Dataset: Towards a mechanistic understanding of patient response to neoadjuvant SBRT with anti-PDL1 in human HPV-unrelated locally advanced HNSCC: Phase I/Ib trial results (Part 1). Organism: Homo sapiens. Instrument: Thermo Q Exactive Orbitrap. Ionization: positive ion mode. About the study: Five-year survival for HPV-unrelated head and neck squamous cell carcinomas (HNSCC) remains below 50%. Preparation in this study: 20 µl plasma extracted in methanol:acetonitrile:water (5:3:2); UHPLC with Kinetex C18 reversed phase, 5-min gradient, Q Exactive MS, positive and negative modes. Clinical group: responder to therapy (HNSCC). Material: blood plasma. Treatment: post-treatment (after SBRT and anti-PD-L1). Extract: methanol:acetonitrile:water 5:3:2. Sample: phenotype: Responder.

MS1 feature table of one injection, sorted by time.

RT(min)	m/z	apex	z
1.32	263.149	3.1e4	-
1.32	146.060	3.1e4	-
1.32	190.993	3.0e4	-
1.32	103.055	2.8e4	-
1.32	224.128	2.5e4	-
1.33	182.985	2.0e5	-
1.33	261.039	4.7e4	-
1.33	215.043	4.7e4	-
1.33	192.065	4.4e4	-
1.33	149.071	3.6e4	-
1.33	166.050	3.0e4	-
1.34	83.038	3.7e4	-
1.34	89.072	2.7e4	-
1.34	215.164	2.7e4	-
1.34	200.128	2.5e4	-
1.34	117.074	2.4e4	-
1.34	73.029	2.8e4	-
1.36	113.964	2.5e5	-
1.36	323.980	1.5e5	-
1.36	128.019	1.3e5	-
1.36	131.974	8.3e4	-
1.36	276.004	6.6e4	-
1.36	173.117	4.7e4	-
1.36	391.284	4.6e4	-
1.36	185.154	3.4e4	-
1.36	204.967	2.9e4	-
1.36	138.091	2.7e4	-
1.36	109.029	2.7e4	-
1.36	227.164	2.7e4	-
1.36	148.097	2.5e4	-
1.36	127.076	7.1e4	-
1.36	315.093	5.6e4	-
1.36	102.971	5.5e4	-
1.36	325.977	4.9e4	-
1.36	227.064	4.5e4	-
1.36	109.076	2.8e4	-
1.36	150.055	2.7e4	-
1.37	123.117	4.5e4	-
1.37	237.221	3.3e4	-
1.37	98.513	1.8e5	-
1.37	141.959	1.1e5	-
1.37	544.071	3.2e4	-
1.37	188.128	3.1e4	-
1.37	180.086	2.7e4	-
1.37	165.091	2.3e4	-
1.37	182.093	2.3e4	-
1.38	168.055	2.5e4	-
1.39	73.066	3.9e4	-
1.39	71.050	2.8e4	-
1.39	193.122	2.4e4	-
1.39	216.048	4.1e4	-
1.39	207.033	3.0e4	-
1.39	179.107	2.6e4	-
1.39	125.043	2.2e4	-
1.40	129.091	3.1e4	-
1.40	158.972	2.6e4	-
1.40	101.080	2.4e4	-
1.40	163.112	2.2e4	-
1.41	225.185	2.5e4	-
1.41	172.169	2.5e4	-
1.43	367.991	1.9e5	-
1.43	258.078	5.0e4	-
1.43	357.066	3.6e4	-
1.43	382.989	3.3e4	-
1.43	279.056	3.2e4	-
1.43	181.026	2.3e4	-
1.44	164.067	2.6e4	-
1.44	144.138	2.5e4	-
1.45	178.991	2.7e4	-
1.45	263.087	3.0e5	-
1.45	138.091	3.0e4	-
1.45	194.081	2.7e4	-
1.45	89.072	2.7e4	-
1.45	216.018	2.6e4	-
1.45	150.091	2.2e4	-
1.46	140.071	7.1e4	-
1.46	187.133	3.0e4	-
1.46	180.102	2.9e4	-
1.46	235.133	4.5e4	-
1.46	140.082	3.9e4	-
1.46	154.967	3.4e4	-
1.46	164.071	2.8e4	-
1.46	94.066	2.7e4	-
1.46	130.123	2.6e4	-
1.46	201.148	2.4e4	-
1.46	227.164	2.4e4	-
1.47	145.097	3.7e4	-
1.47	118.065	2.8e4	-
1.47	168.102	2.3e4	-
1.48	109.029	2.6e4	-
1.49	111.541	4.9e4	-
1.49	113.024	3.6e4	-
1.49	221.117	3.5e4	-
1.49	70.013	1.2e5	-
1.49	126.103	6.7e4	-
1.49	309.986	5.9e4	-
1.49	83.537	4.5e4	-
1.49	135.048	3.6e4	-
1.49	135.117	3.5e4	-
1.49	172.206	3.4e4	-
1.49	117.074	2.5e4	-
1.50	75.056	2.2e5	-
1.50	87.092	8.8e4	-
1.50	196.154	4.4e4	-
1.50	571.099	3.5e4	-
1.50	539.146	3.4e4	-
1.50	103.087	3.2e4	-
1.50	101.035	3.1e4	-
1.50	144.138	3.1e4	-
1.50	97.065	2.8e4	-
1.50	117.055	9.7e4	-
1.50	209.153	3.1e4	-
1.50	194.081	2.8e4	-
1.50	69.071	2.7e4	-
1.51	305.030	5.2e4	-
1.51	83.050	3.5e4	-
1.51	359.028	2.9e4	-
1.52	302.020	1.9e5	-
1.52	306.014	9.1e4	-
1.52	297.020	7.8e4	-
1.52	264.180	6.9e4	-
1.52	127.075	6.2e4	-
1.52	704.211	5.0e4	-
1.52	122.072	4.8e4	-
1.52	187.041	3.9e4	-
1.52	658.223	3.9e4	-
1.52	200.024	3.7e4	-
1.52	107.086	3.2e4	-
1.52	197.117	3.1e4	-
1.52	674.076	3.0e4	-
1.52	273.048	4.1e4	-
1.52	241.050	3.9e4	-
1.52	318.059	3.3e4	-
1.52	207.033	3.3e4	-
1.52	224.128	2.9e4	-
1.53	286.008	6.1e4	-
1.53	264.090	4.4e4	-
1.53	178.084	2.0e5	-
1.53	348.013	8.5e4	-
1.53	227.200	7.7e4	-
1.53	373.017	4.9e4	-
1.53	602.076	4.0e4	-
1.53	187.000	3.8e4	-
1.53	150.077	3.6e4	-
1.53	208.039	3.5e4	-
1.53	217.105	3.1e4	-
1.53	199.133	3.0e4	-
1.53	177.023	2.6e4	-
1.54	244.014	2.1e5	-
1.54	215.043	3.9e4	-
1.54	464.084	1.4e5	-
1.54	116.002	4.6e4	-
1.54	197.154	4.2e4	-
1.54	141.055	4.0e4	-
1.54	353.036	3.6e4	-
1.54	83.038	2.8e4	-
1.54	148.097	2.8e4	-
1.55	698.167	4.0e4	-
1.55	94.547	3.5e4	-
1.55	221.117	3.3e4	-
1.56	127.075	5.8e4	-
1.56	113.024	3.4e4	-
1.56	241.074	2.8e4	-
1.56	143.081	2.1e5	-
1.56	285.040	7.5e4	-
1.56	140.034	3.7e4	-
1.56	167.081	3.6e4	-
1.56	182.058	3.6e4	-
1.56	178.991	3.3e4	-
1.56	205.107	3.0e4	-
1.56	138.066	2.9e4	-
1.56	107.071	2.7e4	-
1.57	344.014	2.3e5	-
1.57	238.100	3.9e4	-
1.57	198.992	3.8e4	-
1.57	65.425	3.6e4	-
1.57	582.099	3.6e4	-
1.57	102.971	2.8e4	-
1.57	343.017	2.8e4	-
1.57	523.093	8.4e4	-
1.57	140.070	6.0e4	-
1.57	330.033	5.2e4	-
1.57	295.920	4.9e4	-
1.57	98.014	4.2e4	-
1.57	168.123	4.2e4	-
1.57	94.066	4.1e4	-
1.57	83.537	3.2e4	-
1.57	201.148	2.6e4	-
1.57	335.019	2.5e4	-
1.58	218.085	5.0e4	-
1.58	435.170	3.7e4	-
1.59	337.014	2.3e5	-
1.59	513.094	5.5e4	-
1.59	153.055	4.6e4	-
1.59	815.181	4.5e4	-
1.59	165.091	4.0e4	-
1.59	109.076	3.8e4	-
1.59	471.182	2.8e4	-
1.59	266.160	2.5e4	-
1.60	127.075	6.3e4	-
